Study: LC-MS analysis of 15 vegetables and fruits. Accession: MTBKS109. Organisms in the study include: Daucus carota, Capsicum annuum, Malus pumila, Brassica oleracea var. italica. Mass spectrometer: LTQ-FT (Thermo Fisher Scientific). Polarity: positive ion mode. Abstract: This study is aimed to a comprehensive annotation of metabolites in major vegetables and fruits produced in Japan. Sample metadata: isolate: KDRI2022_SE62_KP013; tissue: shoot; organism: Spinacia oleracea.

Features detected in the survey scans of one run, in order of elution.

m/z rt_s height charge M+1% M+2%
623.198 2132 2.4e4 - - -
291.126 2132 2.0e4 - - -
738.261 2132 1.9e4 - - -
528.172 2132 1.5e4 - - -
440.148 2147 1.3e5 - - -
751.775 2152 4.7e4 - - -
502.113 2152 4.3e4 - - -
670.705 2152 3.9e4 - - -
736.417 2152 3.2e4 - - -
1122.369 2152 3.0e4 - - -
328.222 2152 3.0e4 - - -
612.644 2156 1.1e5 - - -
748.639 2156 9.1e4 - - -
398.201 2156 5.6e4 - - -
959.670 2156 4.9e4 - - -
519.168 2156 4.3e4 - - -
846.070 2156 3.9e4 - - -
847.052 2156 3.4e4 - - -
536.198 2156 1.9e4 - - -
1054.370 2156 1.5e4 - - -
673.216 2160 1.1e5 - - -
615.794 2160 3.3e4 - - -
818.271 2160 3.3e4 - - -
573.313 2168 1.6e5 - - -
655.251 2168 5.1e4 - - -
672.809 2172 1.9e4 - - -
613.689 2177 1.9e5 - - -
614.736 2177 1.9e5 - - -
750.203 2177 1.9e5 - - -
747.085 2177 1.6e5 - - -
964.824 2177 1.5e5 - - -
671.962 2177 1.4e5 - - -
674.480 2177 1.3e5 - - -
610.566 2177 1.1e5 - - -
800.522 2177 1.1e5 - - -
800.268 2177 1.1e5 - - -
615.787 2177 9.9e4 - - -
1120.616 2177 9.5e4 - - -
1124.105 2177 9.4e4 - - -
959.679 2177 9.2e4 - - -
